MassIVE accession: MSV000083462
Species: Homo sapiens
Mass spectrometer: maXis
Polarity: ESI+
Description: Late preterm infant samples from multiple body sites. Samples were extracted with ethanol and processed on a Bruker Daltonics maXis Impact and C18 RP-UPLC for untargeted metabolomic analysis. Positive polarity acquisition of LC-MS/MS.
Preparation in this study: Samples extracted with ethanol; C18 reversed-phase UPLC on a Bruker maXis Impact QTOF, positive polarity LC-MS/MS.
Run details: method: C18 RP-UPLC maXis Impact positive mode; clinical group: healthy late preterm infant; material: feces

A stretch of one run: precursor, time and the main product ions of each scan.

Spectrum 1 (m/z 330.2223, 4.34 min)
dominant (50-100%) at m/z 149.0577,209.1142.
major (20-50%) at m/z 105.0320,125.0577.
minor (5-20%) at m/z 127.1098,135.1154,150.0610,155.1044,163.1096,181.1198,191.1045,210.1168,295.1860.
trace (0-5%) at m/z 121.1004.

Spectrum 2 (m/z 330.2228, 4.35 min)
dominant (50-100%) at m/z 149.0578,209.1149.
major (20-50%) at m/z 105.0315,125.0582.
minor (5-20%) at m/z 127.1092,150.0608,163.1110,181.1205,191.1048,210.1166,295.1846.
trace (0-5%) at m/z 95.0841,97.0629,197.1152.

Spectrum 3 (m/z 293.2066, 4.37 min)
dominant (50-100%) at m/z 125.0573,277.2238.
major (20-50%) at m/z 97.0629,119.0825,121.0623,123.0787,127.1087,135.1146,163.1097,209.1151,215.0193.
minor (5-20%) at m/z 151.1099,181.1199,197.0084.

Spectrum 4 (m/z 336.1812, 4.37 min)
dominant (50-100%) at m/z 336.1815.
major (20-50%) at m/z 167.0678.
minor (5-20%) at m/z 95.0490,105.0341,107.0847,145.1018,149.0551,151.0694,153.0895,157.0994,163.1104,215.0183,290.2090,334.1675.

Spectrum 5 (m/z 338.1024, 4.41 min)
dominant (50-100%) at m/z 336.1788.
major (20-50%) at m/z 107.0839,123.0802,135.0776,147.0768,149.0575,151.0743,167.0682,197.0095,273.0953,321.2484,335.1771.
minor (5-20%) at m/z 109.0639,255.0889.

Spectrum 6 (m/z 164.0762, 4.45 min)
dominant (50-100%) at m/z 105.0327.
major (20-50%) at m/z 95.0471.
minor (5-20%) at m/z 77.0362,106.0384.

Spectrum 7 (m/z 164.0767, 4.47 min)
dominant (50-100%) at m/z 105.0332.
major (20-50%) at m/z 95.0471.
minor (5-20%) at m/z 77.0358,106.0353.

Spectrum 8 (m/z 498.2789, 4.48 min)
dominant (50-100%) at m/z 261.1057.
minor (5-20%) at m/z 133.0983,147.1156,157.0996,253.1931,262.1089,337.2503,381.3090,462.2562,479.2768,480.2802.
trace (0-5%) at m/z 126.0205,159.1137,283.2378.

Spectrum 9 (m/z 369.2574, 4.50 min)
dominant (50-100%) at m/z 367.2039.
minor (5-20%) at m/z 91.0523,93.0673,95.0480,107.0828,109.0990,121.0643,133.1000,135.0773,137.0949,151.1091,229.1389,277.2119,367.2560.

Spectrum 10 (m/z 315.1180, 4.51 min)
dominant (50-100%) at m/z 149.0576.
major (20-50%) at m/z 105.0316.
minor (5-20%) at m/z 150.0614,212.1983.

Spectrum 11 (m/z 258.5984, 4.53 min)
dominant (50-100%) at m/z 105.0315,215.0195.
major (20-50%) at m/z 163.0728,178.9987,197.0094.
minor (5-20%) at m/z 95.0469,106.0351,160.9879,216.0224.
trace (0-5%) at m/z 164.0767.

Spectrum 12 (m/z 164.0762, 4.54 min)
dominant (50-100%) at m/z 105.0328.
major (20-50%) at m/z 77.0364,95.0471.
minor (5-20%) at m/z 106.0369.

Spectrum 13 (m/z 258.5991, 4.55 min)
dominant (50-100%) at m/z 105.0314,215.0193.
major (20-50%) at m/z 163.0730,178.9988,197.0093.
minor (5-20%) at m/z 95.0470,106.0345,160.9887.
trace (0-5%) at m/z 211.0238,216.0232.

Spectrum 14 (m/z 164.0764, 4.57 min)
dominant (50-100%) at m/z 105.0329.
major (20-50%) at m/z 77.0366,95.0470.
minor (5-20%) at m/z 106.0359.

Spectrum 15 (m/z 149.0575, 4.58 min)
dominant (50-100%) at m/z 105.0335.
major (20-50%) at m/z 95.0468.
minor (5-20%) at m/z 77.0365,106.0351,149.0560.

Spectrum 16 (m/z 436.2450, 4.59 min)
dominant (50-100%) at m/z 125.0935,157.0837,189.1106,213.1096,227.1247,231.1193,245.1341.
major (20-50%) at m/z 111.0783,171.0993,175.0945,319.1480,401.2152,433.2143,433.2451.

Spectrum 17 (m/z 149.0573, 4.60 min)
dominant (50-100%) at m/z 105.0321.
major (20-50%) at m/z 77.0363,95.0468.
minor (5-20%) at m/z 106.0341,149.0567.

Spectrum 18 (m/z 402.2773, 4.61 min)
dominant (50-100%) at m/z 402.2774.
major (20-50%) at m/z 95.0836,111.0775,137.1308,155.1408,163.1474,215.0186,227.1232,237.1554.
minor (5-20%) at m/z 97.1003,105.0318,107.0824,121.0981,125.0950.

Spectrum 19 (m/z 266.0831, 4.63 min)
dominant (50-100%) at m/z 150.9817.
major (20-50%) at m/z 105.0312,168.9913,209.0225,212.9804,253.0130.
minor (5-20%) at m/z 95.0454,132.9723,148.9857,154.9757,163.0723,191.0128,230.9906,235.0029.

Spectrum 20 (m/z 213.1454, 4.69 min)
dominant (50-100%) at m/z 105.0321.
major (20-50%) at m/z 81.0678,149.0568.
minor (5-20%) at m/z 79.0529,91.0518,93.0670,95.0463,95.0838,105.0683,106.0351,107.0836,117.0665,133.0979,135.1155.

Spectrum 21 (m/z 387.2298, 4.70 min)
dominant (50-100%) at m/z 97.0991,125.0939,189.1094.
major (20-50%) at m/z 83.0827,107.0841,171.0995,227.1224,245.0648,263.0768,301.0889,387.2353.
minor (5-20%) at m/z 111.0815,153.0892,227.0553.

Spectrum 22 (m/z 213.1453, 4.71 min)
dominant (50-100%) at m/z 105.0318,149.0569.
minor (5-20%) at m/z 77.0365,79.0518,81.0690,91.0527,93.0680,95.0473,106.0339,107.0836,119.0840,131.0831,150.0621.
trace (0-5%) at m/z 105.0675.

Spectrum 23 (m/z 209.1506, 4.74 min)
dominant (50-100%) at m/z 105.0319.
major (20-50%) at m/z 149.0573.
minor (5-20%) at m/z 95.0469.
trace (0-5%) at m/z 77.0369,79.0537,93.0667,133.0981,151.1123.

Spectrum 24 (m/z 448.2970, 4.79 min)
dominant (50-100%) at m/z 227.1254,245.1339,337.2473,412.2765.
major (20-50%) at m/z 125.0945,158.0786,159.1144,171.0994,189.1110,199.1436,209.1281,213.1609,319.2356,413.2783.

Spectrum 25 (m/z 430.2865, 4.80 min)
dominant (50-100%) at m/z 125.0941,189.1090,227.1243,245.1351.
major (20-50%) at m/z 97.0992,171.0991.
minor (5-20%) at m/z 107.0831,135.0783,149.0572,153.0877,175.1089,235.1298,397.2162,415.2245.

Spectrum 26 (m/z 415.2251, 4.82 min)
dominant (50-100%) at m/z 97.0990,125.0942.
major (20-50%) at m/z 107.0844,171.0996,189.1099,227.1242,415.2239.
minor (5-20%) at m/z 81.0673,83.0839,126.0975,135.0777,143.1055,149.0588,153.0883.

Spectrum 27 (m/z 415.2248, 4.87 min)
dominant (50-100%) at m/z 97.0991,125.0937.
major (20-50%) at m/z 83.0836,107.0832,171.0983,189.1090,227.1241,415.2246.
minor (5-20%) at m/z 81.0685,98.1029,126.0977,135.0790,153.0880,228.1257.

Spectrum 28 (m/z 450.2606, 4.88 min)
dominant (50-100%) at m/z 227.1240,245.1342.
major (20-50%) at m/z 125.0938,171.0983,189.1093,415.2250.
minor (5-20%) at m/z 97.0988,107.0834,153.0883,228.1276,245.0650,246.1384,397.2138,416.2270.

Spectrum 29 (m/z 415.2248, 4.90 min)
dominant (50-100%) at m/z 97.0989,125.0938.
major (20-50%) at m/z 83.0831,107.0825,171.0991,189.1089,227.1238,415.2225.
minor (5-20%) at m/z 81.0681,109.0994,126.0976,135.0785,143.1052,153.0882.

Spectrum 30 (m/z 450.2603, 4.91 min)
dominant (50-100%) at m/z 227.1231,245.1346.
major (20-50%) at m/z 97.0983,125.0929,189.1091,228.1257,415.2253.
minor (5-20%) at m/z 126.0946,135.0777,171.0979,397.2126,433.2497,447.2237,448.2301.
